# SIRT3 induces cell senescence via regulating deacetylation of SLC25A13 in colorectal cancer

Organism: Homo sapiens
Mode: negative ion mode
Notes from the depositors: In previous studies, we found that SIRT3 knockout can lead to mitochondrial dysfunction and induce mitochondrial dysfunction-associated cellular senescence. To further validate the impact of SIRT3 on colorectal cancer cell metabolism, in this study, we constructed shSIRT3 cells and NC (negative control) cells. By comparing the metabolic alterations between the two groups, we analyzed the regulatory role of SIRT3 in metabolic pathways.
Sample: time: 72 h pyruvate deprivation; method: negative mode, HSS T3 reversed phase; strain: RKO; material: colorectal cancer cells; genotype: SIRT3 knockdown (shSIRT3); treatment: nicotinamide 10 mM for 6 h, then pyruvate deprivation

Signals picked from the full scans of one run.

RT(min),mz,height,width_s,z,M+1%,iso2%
0.95,478.8259,5.2e5,3,-,-,-
0.95,512.7578,4.3e5,5,-,-,-
0.95,596.9143,3.8e5,4,-,-,-
0.96,368.0524,2.1e6,3,-,-,-
0.96,286.0686,2.1e6,3,-,-,-
0.96,424.0145,1.1e6,4,-,-,-
0.96,348.0686,1.1e6,3,-,-,-
0.96,82.9523,9.5e5,7,-,-,-
0.96,308.9767,7.4e5,40,-,-,-
0.96,439.0837,6.7e5,5,-,-,-
0.96,398.0452,6.0e5,5,-,-,-
0.96,387.0084,5.1e5,6,-,-,-
0.96,343.0184,4.4e5,12,-,-,-
0.97,217.0815,2.1e6,4,-,-,-
0.97,346.0706,1.9e6,3,-,-,-
0.97,316.0247,1.8e6,3,-,-,-
0.97,253.0488,1.8e6,6,-,-,-
0.97,274.0322,1.8e6,3,-,-,-
0.97,260.0875,1.4e6,5,-,-,-
0.97,376.0635,1.3e6,3,-,-,-
0.97,192.9891,1.2e6,6,-,-,-
0.97,388.0636,7.5e5,4,-,-,-
0.97,229.0466,6.5e5,6,-,-,-
0.97,261.0254,4.4e5,6,-,-,-
0.97,236.0117,4.3e5,8,-,-,-
0.99,160.0597,2.0e6,5,-,-,-
0.99,731.1006,1.9e6,3,-,-,-
0.99,233.0765,1.7e6,3,-,-,-
0.99,380.0016,1.6e6,3,-,-,-
0.99,442.9858,1.6e6,3,-,-,-
0.99,162.9761,1.3e6,3,-,-,-
0.99,114.0541,1.3e6,3,-,-,-
0.99,202.0704,1.3e6,3,-,-,-
0.99,704.0496,1.2e6,3,-,-,-
0.99,263.0960,1.1e6,5,-,-,-
0.99,382.9825,9.9e5,3,-,-,-
0.99,332.0197,9.9e5,17,-,-,-
0.99,347.9952,8.1e5,6,-,-,-
0.99,224.9767,8.1e5,7,-,-,-
0.99,304.0613,7.5e5,7,-,-,-
0.99,335.0493,7.3e5,4,-,-,-
0.99,119.0331,5.5e5,8,-,-,-
0.99,147.0281,2.5e5,8,-,-,-
1.00,655.1062,1.7e6,3,-,-,-
1.00,742.0036,1.3e6,3,-,-,-
1.00,763.9849,9.1e5,3,-,-,-
1.00,745.9684,8.1e5,3,-,-,-
1.00,102.0177,6.9e5,12,-,-,-
1.00,354.1027,6.4e5,6,-,-,-
1.00,391.0156,5.4e5,7,-,-,-
1.00,166.8313,4.8e5,4,-,-,-
1.02,230.9896,2.1e6,5,-,-,-
1.02,182.9579,1.1e6,3,-,-,-
1.02,805.9704,7.7e5,4,-,-,-
1.02,98.0228,6.3e5,8,-,-,-
1.03,372.9303,2.1e6,5,-,-,-
1.03,350.9484,1.7e6,5,-,-,-
1.03,310.9303,1.4e6,4,-,-,-
1.03,257.8778,1.4e6,5,-,-,-
1.03,330.7998,1.3e6,8,-,-,-
1.03,332.9123,1.1e6,5,-,-,-
1.03,214.9503,1.1e6,4,-,-,-
1.03,248.9301,9.9e5,5,-,-,-
1.03,492.8886,8.8e5,3,-,-,-
1.03,327.0084,8.4e5,3,-,-,-
1.03,470.9066,7.7e5,5,-,-,-
1.03,340.9875,7.2e5,8,-,-,-
1.03,452.8028,6.6e5,7,-,-,-
1.03,241.0106,6.3e5,15,-,-,-
1.03,394.9119,6.1e5,4,-,-,-
1.03,197.0206,5.9e5,20,-,-,-
1.03,430.8886,5.3e5,5,-,-,-
1.03,334.9090,4.7e5,4,-,-,-
1.03,319.0057,4.6e5,8,-,-,-
1.03,286.8183,4.3e5,9,-,-,-
1.03,345.9436,4.0e5,9,-,-,-
1.03,388.7582,4.0e5,9,-,-,-
1.03,554.8205,3.8e5,3,-,-,-
1.03,318.9955,3.6e5,3,-,-,-
1.03,393.0426,3.1e5,4,-,-,-
1.03,273.0370,3.0e5,6,-,-,-
1.04,290.9640,2.0e6,7,-,-,-
1.04,174.8378,1.3e6,10,-,-,-
1.04,110.9834,1.3e6,7,-,-,-
1.04,82.9701,1.1e6,17,-,-,-
1.04,259.8749,1.1e6,5,-,-,-
1.04,270.9124,1.0e6,5,-,-,-
1.04,203.7975,8.2e5,21,-,-,-
1.04,295.8514,8.1e5,5,-,-,-
1.04,153.8667,7.8e5,6,-,-,-
1.04,293.8546,7.7e5,5,-,-,-
1.04,250.9272,7.6e5,4,-,-,-
1.04,216.8794,6.5e5,7,-,-,-
1.04,348.8182,6.1e5,6,-,-,-
1.04,197.7966,5.4e5,7,-,-,-
1.04,332.7967,4.9e5,8,-,-,-
1.04,390.8708,4.6e5,3,-,-,-
1.04,410.8178,4.5e5,7,-,-,-
1.04,452.8705,4.5e5,4,-,-,-
1.04,303.0005,4.3e5,9,-,-,-
1.04,323.9619,4.3e5,4,-,-,-
1.04,394.9743,4.3e5,7,-,-,-
1.04,156.9305,4.0e5,3,-,-,-
1.04,292.8262,3.8e5,4,-,-,-
1.04,532.8387,3.8e5,4,-,-,-
1.04,540.0648,3.5e5,13,-,-,-
1.04,181.9643,3.3e5,8,-,-,-
1.04,336.0148,3.3e5,11,-,-,-
1.04,514.8024,3.2e5,7,-,-,-
1.04,446.9455,2.7e5,6,-,-,-
1.04,136.8899,2.7e5,4,-,-,-
1.06,80.9730,2.0e6,18,-,-,-
1.06,155.0079,1.4e6,5,-,-,-
1.06,336.0496,1.0e6,30,-,-,-
1.06,200.8038,9.7e5,18,-,-,-
1.06,187.0708,8.1e5,8,-,-,-
1.06,296.9980,7.9e5,14,-,-,-
1.06,158.8449,7.4e5,25,-,-,-
1.06,256.8753,5.4e5,6,-,-,-
1.06,396.8407,5.3e5,8,-,-,-
1.06,155.8638,4.8e5,5,-,-,-
1.06,261.8041,4.6e5,14,-,-,-
1.06,454.7998,3.8e5,9,-,-,-
1.06,292.8572,3.3e5,6,-,-,-
1.06,394.7964,3.3e5,5,-,-,-
1.06,350.8154,3.3e5,4,-,-,-
1.06,230.0139,3.1e5,7,-,-,-
1.06,576.8020,2.9e5,4,-,-,-
1.06,443.9201,2.8e5,5,-,-,-
1.06,426.0556,2.7e5,6,-,-,-
1.07,326.9251,1.9e6,9,-,-,-
1.07,273.8727,1.6e6,11,-,-,-
1.07,172.8407,1.3e6,11,-,-,-
1.07,424.9017,8.2e5,8,-,-,-
1.07,162.8404,6.9e5,19,-,-,-
1.07,476.9560,6.5e5,7,-,-,-
1.07,266.8028,5.8e5,10,-,-,-
1.07,384.8834,5.5e5,9,-,-,-
1.07,352.8598,5.3e5,7,-,-,-
1.07,498.9382,4.8e5,7,-,-,-
1.07,374.9378,4.2e5,5,-,-,-
1.07,450.7580,3.9e5,8,-,-,-
1.07,322.8835,3.8e5,7,-,-,-
1.07,181.0369,3.7e5,5,-,-,-
1.07,436.9379,3.7e5,6,-,-,-
1.07,352.0188,3.5e5,17,-,-,-
1.07,336.8381,3.2e5,5,-,-,-
1.07,390.7554,3.2e5,6,-,-,-
1.07,246.0452,3.1e5,7,-,-,-
1.07,544.8599,3.0e5,7,-,-,-
1.07,362.9698,2.7e5,7,-,-,-
1.07,210.9529,2.4e5,5,-,-,-
1.07,274.1034,2.4e5,8,-,-,-
1.09,282.9613,1.7e6,11,-,-,-
1.09,264.9250,1.2e6,11,-,-,-
1.09,402.9197,1.2e6,9,-,-,-
1.09,328.0784,1.1e6,6,-,-,-
1.09,345.8256,6.2e5,10,-,-,-
1.09,266.9222,5.2e5,9,-,-,-
1.09,176.8349,5.0e5,9,-,-,-
1.09,371.8491,4.2e5,5,-,-,-
1.09,311.8463,3.3e5,7,-,-,-
1.09,243.0262,3.3e5,4,-,-,-
1.09,284.8412,3.0e5,15,-,-,-
1.09,386.7614,2.9e5,5,-,-,-
1.09,354.0193,2.8e5,7,-,-,-
1.09,199.7939,2.1e5,16,-,-,-
1.10,242.9429,1.5e6,12,-,-,-
1.10,154.9732,1.3e6,10,-,-,-
1.10,247.9752,1.1e6,5,-,-,-
1.10,309.9754,9.2e5,5,-,-,-
1.10,287.9937,9.1e5,6,-,-,-
1.10,273.0006,9.1e5,12,-,-,-
1.10,186.8639,5.7e5,17,-,-,-
1.10,370.9771,4.9e5,8,-,-,-
1.10,249.9722,4.0e5,4,-,-,-
1.10,269.9573,3.8e5,4,-,-,-
1.10,324.8804,3.6e5,5,-,-,-
1.10,392.9590,3.3e5,8,-,-,-
1.10,80.9149,2.9e5,9,-,-,-
1.10,342.8989,2.9e5,6,-,-,-
1.10,344.7765,2.9e5,7,-,-,-
1.10,428.9350,2.2e5,9,-,-,-
1.10,198.9996,2.2e5,8,-,-,-
1.12,347.8226,6.6e5,9,-,-,-
1.12,213.0154,5.9e5,9,-,-,-
1.12,244.9401,5.4e5,10,-,-,-
1.12,446.8834,5.2e5,7,-,-,-
1.12,309.8491,4.9e5,9,-,-,-
1.12,312.8597,4.0e5,5,-,-,-
1.12,314.8814,3.2e5,6,-,-,-
1.12,406.0472,3.1e5,11,-,-,-
1.12,358.0312,2.1e5,6,-,-,-
1.12,138.9781,2.1e5,9,-,-,-
1.13,545.9924,1.3e6,10,-,-,-
1.13,567.9741,6.6e5,9,-,-,-
1.13,445.9710,6.0e5,13,-,-,-
1.13,275.8696,5.8e5,10,-,-,-
1.13,478.0882,5.4e5,11,-,-,-
1.13,197.7974,5.4e5,13,-,-,-
